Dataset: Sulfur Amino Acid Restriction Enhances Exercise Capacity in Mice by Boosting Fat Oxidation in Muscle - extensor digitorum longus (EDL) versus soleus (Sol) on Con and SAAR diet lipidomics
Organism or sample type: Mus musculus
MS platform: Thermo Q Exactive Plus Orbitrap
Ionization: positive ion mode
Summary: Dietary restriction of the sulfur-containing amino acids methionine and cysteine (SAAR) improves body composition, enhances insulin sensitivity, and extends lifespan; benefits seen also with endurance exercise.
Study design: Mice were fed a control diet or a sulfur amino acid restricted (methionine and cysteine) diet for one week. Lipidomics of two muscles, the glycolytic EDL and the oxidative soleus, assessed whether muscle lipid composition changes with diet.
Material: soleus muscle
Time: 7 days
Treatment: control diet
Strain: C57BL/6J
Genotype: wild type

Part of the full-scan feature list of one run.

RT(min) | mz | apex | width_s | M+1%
16.33 | 667.527 | 4.1e5 | 8 | -
16.35 | 486.394 | 2.1e6 | 8 | 32
16.35 | 738.623 | 1.9e6 | 13 | 54
16.35 | 804.703 | 1.1e6 | 10 | -
16.35 | 820.663 | 8.4e5 | 10 | 52
16.35 | 698.592 | 7.9e5 | 13 | -
16.35 | 912.750 | 6.1e5 | 25 | -
16.35 | 547.472 | 4.1e5 | 24 | -
16.35 | 739.702 | 3.8e5 | 93 | 59
16.35 | 941.704 | 3.8e5 | 17 | -
16.37 | 798.681 | 2.3e6 | 8 | 58
16.37 | 758.568 | 2.0e6 | 6 | 48
16.37 | 936.750 | 1.4e6 | 71 | -
16.37 | 761.588 | 1.4e6 | 11 | 24
16.37 | 787.604 | 1.3e6 | 15 | -
16.37 | 836.607 | 1.2e6 | 6 | -
16.37 | 848.615 | 7.6e5 | 7 | 43
16.37 | 814.688 | 6.4e5 | 7 | -
16.37 | 830.569 | 6.1e5 | 11 | -
16.37 | 578.586 | 4.7e5 | 13 | -
16.37 | 846.681 | 4.7e5 | 13 | -
16.37 | 764.523 | 4.3e5 | 17 | -
16.37 | 612.075 | 3.8e5 | 7 | -
16.37 | 926.744 | 3.6e5 | 28 | -
16.37 | 966.867 | 3.4e5 | 28 | -
16.40 | 640.587 | 3.2e6 | 8 | 37
16.40 | 832.239 | 1.7e6 | 8 | 57
16.40 | 478.316 | 1.3e6 | 163 | -
16.40 | 682.634 | 1.0e6 | 10 | 45
16.40 | 822.681 | 8.7e5 | 21 | 62
16.40 | 633.484 | 7.9e5 | 10 | 38
16.40 | 942.738 | 6.1e5 | 29 | 60
16.40 | 491.409 | 5.0e5 | 11 | -
16.40 | 780.670 | 4.5e5 | 33 | 52
16.40 | 735.436 | 4.0e5 | 28 | -
16.40 | 613.043 | 4.0e5 | 7 | -
16.40 | 653.582 | 3.7e5 | 7 | -
16.40 | 824.615 | 3.5e5 | 10 | 71
16.40 | 654.602 | 3.4e5 | 10 | -
16.42 | 802.668 | 1.5e6 | 11 | 49
16.42 | 666.658 | 1.3e6 | 220 | -
16.42 | 650.571 | 1.1e6 | 11 | 48
16.42 | 654.566 | 6.9e5 | 7 | -
16.42 | 682.597 | 5.0e5 | 14 | -
16.44 | 620.596 | 1.5e6 | 17 | 41
16.44 | 664.550 | 1.0e6 | 18 | 47
16.44 | 732.589 | 7.3e5 | 10 | -
16.44 | 631.490 | 7.0e5 | 11 | 35
16.44 | 696.576 | 5.3e5 | 15 | 52
16.47 | 521.529 | 1.2e6 | 14 | 39
16.47 | 782.649 | 1.1e6 | 14 | 47
16.47 | 538.555 | 8.8e5 | 22 | 37
16.47 | 696.613 | 6.7e5 | 15 | 49
16.47 | 602.586 | 5.9e5 | 17 | -
16.47 | 530.357 | 3.8e5 | 17 | -
16.49 | 596.597 | 2.2e6 | 10 | 41
16.49 | 564.498 | 1.3e6 | 10 | 37
16.49 | 627.451 | 9.9e5 | 10 | 42
16.49 | 985.881 | 9.0e5 | 157 | 28
16.49 | 642.544 | 7.8e5 | 11 | 42
16.49 | 648.628 | 4.0e5 | 6 | -
16.51 | 841.714 | 1.8e6 | 10 | 43
16.51 | 658.596 | 9.5e5 | 103 | -
16.51 | 776.638 | 6.8e5 | 17 | 61
16.51 | 264.268 | 4.4e5 | 18 | -
16.54 | 850.672 | 3.6e6 | 11 | 56
16.54 | 628.602 | 1.9e6 | 11 | 51
16.54 | 529.353 | 1.0e6 | 14 | -
16.54 | 644.560 | 9.9e5 | 10 | 47
16.54 | 532.411 | 9.6e5 | 196 | -
16.54 | 963.905 | 5.9e5 | 222 | -
16.54 | 490.388 | 5.5e5 | 134 | -
16.54 | 659.500 | 4.6e5 | 10 | 53
16.54 | 792.627 | 4.5e5 | 10 | -
16.54 | 265.252 | 4.3e5 | 40 | -
16.54 | 877.731 | 4.0e5 | 33 | -
16.54 | 587.456 | 3.8e5 | 7 | -
16.54 | 640.621 | 3.6e5 | 10 | -
16.56 | 720.649 | 3.1e6 | 11 | 49
16.56 | 666.602 | 2.5e6 | 11 | 40
16.56 | 758.605 | 1.6e6 | 13 | 54
16.56 | 730.351 | 8.8e5 | 11 | 33
16.56 | 807.474 | 8.4e5 | 11 | 44
16.56 | 700.551 | 7.5e5 | 10 | -
16.56 | 666.639 | 7.3e5 | 13 | 59
16.56 | 958.733 | 4.2e5 | 20 | 68
16.58 | 669.333 | 1.6e6 | 166 | -
16.58 | 708.649 | 1.4e6 | 10 | 50
16.58 | 818.663 | 1.0e6 | 11 | 53
16.58 | 691.526 | 8.6e5 | 10 | 49
16.58 | 251.164 | 3.6e5 | 190 | -
16.61 | 918.739 | 1.8e6 | 22 | 65
16.61 | 680.702 | 1.8e6 | 10 | 43
16.61 | 938.765 | 1.5e6 | 24 | 72
16.61 | 608.597 | 1.0e6 | 10 | 45
16.61 | 694.718 | 9.9e5 | 10 | 55
16.61 | 808.665 | 9.0e5 | 13 | 53
16.61 | 802.653 | 8.4e5 | 8 | 46
16.61 | 600.556 | 8.3e5 | 14 | 44
16.61 | 760.622 | 7.0e5 | 11 | 51
